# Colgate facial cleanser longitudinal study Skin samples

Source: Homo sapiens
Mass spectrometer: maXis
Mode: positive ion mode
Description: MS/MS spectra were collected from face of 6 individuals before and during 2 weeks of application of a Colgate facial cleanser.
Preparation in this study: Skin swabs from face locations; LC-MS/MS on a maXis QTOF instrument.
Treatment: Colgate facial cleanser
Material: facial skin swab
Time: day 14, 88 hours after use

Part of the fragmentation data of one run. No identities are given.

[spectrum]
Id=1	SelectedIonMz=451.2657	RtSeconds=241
     Mass      Int.
===================
 256.0679      1748
 267.1244      2323
 293.1640      2186
 293.2075      1721
 311.2210      1748
 351.1801      2131
 352.2133      2186
 395.1678      1776
 449.2544      5737
 451.2636     10000

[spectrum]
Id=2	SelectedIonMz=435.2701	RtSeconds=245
     Mass      Int.
===================
 101.0583       996
 139.0505      1144
 147.1104       959
 167.1034      1218
 190.1314      1199
 193.0940       959
 297.1425       941
 377.1965      1162
 393.1475      1088
 435.2674     10000

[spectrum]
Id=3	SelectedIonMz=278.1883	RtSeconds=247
     Mass      Int.
===================
 113.0219      1359
 191.0814      4192
 215.1223      1100
 231.0571      1522
 234.1288      1194
 243.1514      2178
 278.1856     10000

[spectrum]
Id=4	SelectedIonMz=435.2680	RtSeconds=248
     Mass      Int.
===================
 122.0281      1477
 176.1024      1793
 181.0506      1519
 298.6820      1371
 319.1476      1140
 325.2095      1224
 347.2100      1371
 417.2106      1456
 433.2489      2510
 435.2701     10000

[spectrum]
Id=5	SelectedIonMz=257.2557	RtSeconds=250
     Mass      Int.
===================
 145.0805       333
 145.1067       467
 197.1156       429
 212.2003      5889
 213.1991       378
 215.2054       531
 219.2183       435
 239.2275       307
 240.2283       301
 257.2587     10000

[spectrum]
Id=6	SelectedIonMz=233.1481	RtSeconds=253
     Mass      Int.
===================
  91.0495      1576
 117.0724      1948
 178.9598      1347
 190.0798      3324
 191.0842      1691
 205.1020      1548
 208.9701      1691
 218.1063      1433
 231.1304      1805
 233.1494     10000

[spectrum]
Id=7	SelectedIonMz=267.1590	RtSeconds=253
     Mass      Int.
===================
  86.1052      2141
  99.0788      1671
 167.1465      1378
 193.0910      1437
 194.0925      1232
 202.1093      1525
 227.2024      1613
 237.1465       410
 267.1614     10000

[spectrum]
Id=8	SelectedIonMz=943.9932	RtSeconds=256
     Mass      Int.
===================
 266.1906      1932
 323.0952      2074
 349.2061      1676
 433.8652      1960
 506.1960      1562
 521.2468      1620
 605.2339      1818
 705.1530      1648
 754.3491      1648
 944.0057     10000

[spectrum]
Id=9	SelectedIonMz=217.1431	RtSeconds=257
     Mass      Int.
===================
  93.0664      7530
  97.1015      6297
 107.0924      9750
 109.0999      7039
 125.0965     10000
 135.0789      6047
 143.1054      8517
 163.0703      5802
 171.1351      5802
 174.9549      2593

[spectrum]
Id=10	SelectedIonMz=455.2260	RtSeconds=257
     Mass      Int.
===================
 111.0772       984
 160.9902       916
 211.0954      2231
 228.1343       972
 238.1018       743
 239.1272      5024
 267.1165      1740
 286.1440      1190
 453.2722       767
 455.2278     10000

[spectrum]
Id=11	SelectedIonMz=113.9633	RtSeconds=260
     Mass      Int.
===================
 113.9631      2480
 114.0918     10000

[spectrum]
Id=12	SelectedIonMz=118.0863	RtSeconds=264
     Mass      Int.
===================
 118.0473       476
 118.0858     10000
 118.1227      1754

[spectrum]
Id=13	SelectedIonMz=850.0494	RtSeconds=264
     Mass      Int.
===================
 173.1352       739
 207.0576       671
 245.9382      1012
 253.1440       671
 319.9333       817
 340.9287       729
 675.9717      1323
 808.0083     10000
 809.0074      1907
 850.0546      5244

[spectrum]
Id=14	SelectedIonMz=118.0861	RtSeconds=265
     Mass      Int.
===================
 118.0846     10000
 118.1203      1682
 118.5190       887

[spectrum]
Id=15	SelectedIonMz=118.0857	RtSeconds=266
     Mass      Int.
===================
 118.0837     10000

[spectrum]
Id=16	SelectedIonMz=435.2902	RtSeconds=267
     Mass      Int.
===================
  95.0867      2053
 163.1461      3867
 219.1771      1813
 251.1010      1760
 255.2307     10000
 256.2354      1840
 291.1917      2240
 390.9274      1893
 417.2666      2159
 433.2552      4666

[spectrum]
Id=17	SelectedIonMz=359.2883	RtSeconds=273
     Mass      Int.
===================
 160.0999     10000
 163.0762      2849
 164.0824      1537
 265.1294      1704
 283.1909      1453
 299.1672      1564
 306.2777      1704
 339.1793      1676
 340.2318      1843
 359.2915      1537

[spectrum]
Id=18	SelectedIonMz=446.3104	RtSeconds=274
     Mass      Int.
===================
 156.0776     10000
 156.1110       664
 161.1002       560
 191.1384       571
 234.0466       664
 245.1146       706
 318.2673       913
 387.1814       799
 406.9917       550
 426.2666       623

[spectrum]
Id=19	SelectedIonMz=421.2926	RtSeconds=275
     Mass      Int.
===================
 174.1025      2410
 240.2318      4819
 251.1259      2690
 276.1743      2529
 347.2559      4619
 403.1644      2932
 405.2703      2329
 419.2359      4900
 419.2758      5103
 421.2933     10000

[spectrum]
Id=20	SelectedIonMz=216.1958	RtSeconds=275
     Mass      Int.
===================
  95.0890      7998
 110.1022      8706
 113.9659     10000
 181.1084      1530
 187.1258      5293
 216.1978      6943

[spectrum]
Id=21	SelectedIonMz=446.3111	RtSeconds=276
     Mass      Int.
===================
 110.0717      1362
 126.1047      1703
 156.0766     10000
 157.0824      1995
 169.1197      1411
 170.9729      1289
 206.0425      1387
 213.0578      1338
 230.1064      1678
 231.0448      1484

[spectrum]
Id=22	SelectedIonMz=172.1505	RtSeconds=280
     Mass      Int.
===================
 115.0961      1312
 128.1063     10000
 129.1035      1956
 142.1193      1139
 161.1223      1361
 168.1397      1758
 170.1483      1139
 172.1492      9355

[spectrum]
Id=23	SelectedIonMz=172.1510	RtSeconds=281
     Mass      Int.
===================
 114.0894      3953
 114.1362      1379
 128.1070     10000
 142.1191      3423
 156.1349      5356
 157.1494       478
 161.1198      1644
 168.1376      3687
 172.1496      7002

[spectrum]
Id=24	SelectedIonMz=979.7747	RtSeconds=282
     Mass      Int.
===================
 240.2304     10000
 241.2341      1356
 343.2939      4685
 344.2977      1349
 685.5807      3618
 686.5833      1667
 687.5876       455

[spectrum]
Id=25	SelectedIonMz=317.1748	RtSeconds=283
     Mass      Int.
===================
  97.1034      1032
 111.1148       925
 165.1288       914
 179.0812       949
 221.1244      1411
 281.2566       771
 299.1670     10000
 300.1716      1708
 315.1205       688
 317.1777      5527

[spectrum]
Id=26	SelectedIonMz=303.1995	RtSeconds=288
     Mass      Int.
===================
 191.1644       353
 266.2416       592
 267.1758       309
 285.1897     10000
 286.1929      1833
 287.1893       429
 301.1520       385
 303.1988      2754

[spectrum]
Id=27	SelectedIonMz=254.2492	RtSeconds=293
     Mass      Int.
===================
  97.1032      1223
 109.1009      1102
 139.1175      1283
 153.1234      1162
 185.1040       721
 219.2035      1483
 235.1593      1002
 237.1773      1223
 237.2188      1943
 254.2517     10000

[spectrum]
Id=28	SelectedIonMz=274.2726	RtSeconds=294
     Mass      Int.
===================
 106.0863       915
 205.1353       445
 205.1576       767
 223.2045       606
 229.1633       433
 233.1756       630
 257.2635       643
 272.2596      2299
 274.2702     10000

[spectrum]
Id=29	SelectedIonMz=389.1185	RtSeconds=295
     Mass      Int.
===================
 113.9599      3535
 118.0860      2356
 149.0225      2330
 211.9340     10000
 229.9484      4529
 245.1171      3376
 263.1305      2959
 384.1115      2617
 385.1276      3088
 386.1019      3638

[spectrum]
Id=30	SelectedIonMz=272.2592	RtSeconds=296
     Mass      Int.
===================
 191.1853       466
 207.1689       308
 211.1027       522
 211.1268       596
 240.2335      1603
 253.2483       596
 254.1560       531
 272.2608     10000

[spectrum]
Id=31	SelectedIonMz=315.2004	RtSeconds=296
     Mass      Int.
===================
 149.0620      3088
 150.0584      2134
 173.1417      2452
 189.1639      3853
 213.1587      3184
 272.1072      2102
 281.1418      2134
 297.1868     10000
 298.1951      2197
 299.1476      2134

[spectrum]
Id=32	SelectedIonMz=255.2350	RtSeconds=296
     Mass      Int.
===================
 107.0831      2378
 109.0985      3123
 135.0822      2866
 135.1107      1948
 149.1328      2778
 163.1079      3208
 226.2215      2235
 227.1221     10000
 237.1556      2321
 237.2167      3438

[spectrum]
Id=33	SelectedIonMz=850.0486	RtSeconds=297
     Mass      Int.
===================
 227.9243       414
 299.9330       387
 307.9720       395
 435.2433       391
 563.9612       541
 675.9740      1271
 790.0030       454
 807.9990     10000
 809.0082      1361
 850.0479      3276

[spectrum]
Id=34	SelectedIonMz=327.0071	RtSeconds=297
     Mass      Int.
===================
  98.9862      6382
 129.0651      4041
 130.0523      3479
 147.0726      2260
 173.1307      2000
 174.9935     10000
 229.1963      2820
 250.9989      9580
 252.9995      3320
 257.1987      2061

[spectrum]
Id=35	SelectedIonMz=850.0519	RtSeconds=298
     Mass      Int.
===================
 245.9384       457
 299.9350       565
 319.9433       546
 320.9198       593
 321.1487      1054
 431.9472       541
 675.9786      1167
 808.0065     10000
 809.0125      1224
 850.0521      3901

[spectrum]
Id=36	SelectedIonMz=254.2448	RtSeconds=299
     Mass      Int.
===================
  99.1197       900
 109.0978       938
 121.0997       964
 141.1289       617
 167.1457       758
 197.1820       836
 227.1290       990
 237.1881      1632
 237.2183      2455
 254.2460     10000

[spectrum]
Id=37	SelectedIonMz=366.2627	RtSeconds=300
     Mass      Int.
===================
  97.0953       721
 109.1085       747
 122.0145       800
 159.0810       970
 169.1063      1166
 170.0796      1533
 264.1570       865
 287.2047       786
 348.2516      5542
 366.2658     10000

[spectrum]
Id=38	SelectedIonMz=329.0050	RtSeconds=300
     Mass      Int.
===================
  95.0894      2197
  98.9849      5630
 116.9996      2170
 174.9904     10000
 183.1006      2061
 192.1449      2803
 250.9967      2335
 252.9967      2170
 279.1717      2115
 327.1915      3489

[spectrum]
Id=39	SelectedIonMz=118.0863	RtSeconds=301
     Mass      Int.
===================
 118.0528      2225
 118.0861     10000

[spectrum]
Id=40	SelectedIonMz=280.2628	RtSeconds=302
     Mass      Int.
===================
  93.0595      2366
 159.0962      2129
 163.0470      2873
 184.2140      2704
 243.2036      2196
 250.2388     10000
 260.2250      4731
 262.2481      2838
 278.2008      3142
 278.2332      8313

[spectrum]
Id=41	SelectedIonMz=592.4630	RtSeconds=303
     Mass      Int.
===================
  85.1019       424
 155.1784       646
 239.1982      1488
 262.2508       504
 278.2458       468
 280.2602      3103
 298.2688      1340
 299.2728       964
 316.2837     10000
 317.2868      1298

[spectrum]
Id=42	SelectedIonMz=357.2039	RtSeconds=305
     Mass      Int.
===================
  85.0638      3008
 159.0717      1993
 239.1939     10000
 240.2218      2095
 277.2494      3582
 333.1414      6182
 351.1565      3176
 352.1517      2837
 353.1678      3276
 355.3243      2332

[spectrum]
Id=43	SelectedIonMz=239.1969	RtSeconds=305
     Mass      Int.
===================
  85.0644      1067
 137.1347      1047
 140.1108      1305
 163.0786      1245
 193.1527      1107
 205.0943       237
 205.1203      1245
 220.1191      1146
 239.2003     10000

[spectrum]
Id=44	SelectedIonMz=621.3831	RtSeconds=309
     Mass      Int.
===================
 254.9302      3274
 267.9393      1990
 289.9435      2062
 327.1939      4285
 345.2067     10000
 346.2100      2134
 412.0084      2043
 413.9672      3110
 455.9927      1863
 540.0020      3057

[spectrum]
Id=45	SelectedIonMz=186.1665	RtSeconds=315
     Mass      Int.
===================
 114.0963      5195
 128.1064      7720
 129.1042      2211
 140.1138      3228
 142.1215      6177
 161.1264      3369
 168.0707      3088
 168.1382      5156
 170.1490      2316
 186.1689     10000

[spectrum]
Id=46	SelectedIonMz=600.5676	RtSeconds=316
     Mass      Int.
===================
 162.0946      1306
 169.0569      1472
 208.0966      1378
 268.2614     10000
 279.1841      1283
 331.0946      1235
 337.2694      1188
 351.1484      1188
 371.3284      3706
 457.2995      1615

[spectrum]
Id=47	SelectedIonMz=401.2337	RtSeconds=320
     Mass      Int.
===================
 107.0689      6631
 109.0674      3667
 151.0965      6074
 197.1285      2742
 237.1601      3186
 261.2421     10000
 305.2727      4888
 322.3101      2742
 361.1704      2964
 379.1898      2742

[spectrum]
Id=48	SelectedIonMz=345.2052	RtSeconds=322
     Mass      Int.
===================
 106.0380      1912
 173.1297      1525
 184.1827      1370
 200.1501      1499
 240.2320     10000
 241.2340      2145
 249.1488      1421
 327.1934      9458
 328.2007      2222
 343.2941      4187

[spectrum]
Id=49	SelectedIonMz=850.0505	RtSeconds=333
     Mass      Int.
===================
 327.2472       933
 333.1638       897
 429.1880      1171
 451.2371      1150
 563.9614       752
 675.9771      1555
 808.0005     10000
 809.0021      1663
 846.3531       955
 850.0491      3601

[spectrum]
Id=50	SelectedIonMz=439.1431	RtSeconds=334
     Mass      Int.
===================
 147.0172       613
 147.1164       576
 200.1205       925
 205.0190       963
 285.1056       736
 299.1866       849
 357.1970      1057
 359.1884     10000
 360.1924      2396
 361.1851      1066

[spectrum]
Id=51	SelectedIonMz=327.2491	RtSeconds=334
     Mass      Int.
===================
  98.9848      1892
 117.0550       837
 165.1227       579
 199.7760       486
 210.1581       517
 235.2074       755
 268.2645      3196
 281.1379       590
 308.2964      1790
 327.2532     10000

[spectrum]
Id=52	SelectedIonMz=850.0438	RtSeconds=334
     Mass      Int.
===================
 327.2597      1304
 359.1876       825
 371.2761      3318
 407.2046      1659
 451.2330      2142
 467.1950       764
 675.9824      1198
 808.0012     10000
 808.9970      1268
 850.0441      3521

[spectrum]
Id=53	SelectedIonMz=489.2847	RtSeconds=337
     Mass      Int.
===================
 133.0841       546
 195.1216      1178
 349.2937     10000
 350.3010      1746
 351.3011       423
 410.3415       588
 411.2095       511

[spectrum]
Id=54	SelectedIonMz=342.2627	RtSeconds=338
     Mass      Int.
===================
 106.0503      7148
 163.0800      2188
 165.0889      1296
 237.2194      1394
 240.2307     10000
 241.2338      1523
 253.1602      1232
 309.2420      1378
 324.2566      3970
 342.2585      8916

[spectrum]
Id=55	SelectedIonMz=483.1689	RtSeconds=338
     Mass      Int.
===================
  93.0686       486
 155.1044       493
 173.9957       652
 255.1751       479
 289.1436       590
 333.1689       569
 359.1885      2422
 403.2159     10000
 404.2151      1492
 483.1716      4075

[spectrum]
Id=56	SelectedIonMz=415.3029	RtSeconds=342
     Mass      Int.
===================
 119.0860       936
 160.0964      1366
 184.1332       728
 237.2224       936
 265.1355       871
 319.2486       845
 339.2610       923
 369.1659      1105
 405.1790       676
 415.3059     10000

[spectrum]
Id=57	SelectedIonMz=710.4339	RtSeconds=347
     Mass      Int.
===================
 133.0859      1658
 177.1106      1099
 221.1336       577
 243.2325       975
 287.2598       608
 288.2787       615
 613.4537      2520
 630.4767     10000
 631.4783      5420
 635.4396      2155

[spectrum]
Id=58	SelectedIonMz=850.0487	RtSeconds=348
     Mass      Int.
===================
 299.9313       474
 319.9364       364
 675.9805       625
 767.5106     10000
 768.5157      4866
 769.5206      1295
 770.5135       438
 807.9998      6445
 809.0041       864
 850.0463      1870

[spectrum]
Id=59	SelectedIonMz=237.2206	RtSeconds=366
     Mass      Int.
===================
  97.1065     10000
 107.0873      6700
 133.9099      2718
 138.1343      1553
 149.1287      3107
 179.1809      8642
 181.1576      4953
 197.1526      4758
 201.1662      6116
 219.2079      5050

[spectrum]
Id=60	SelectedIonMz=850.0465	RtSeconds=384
     Mass      Int.
===================
 543.9547       645
 563.9609       406
 583.9706       504
 675.9798       733
 676.9720       448
 695.9875       793
 807.9996     10000
 809.0074      1686
 809.9935       551
 850.0461      4917
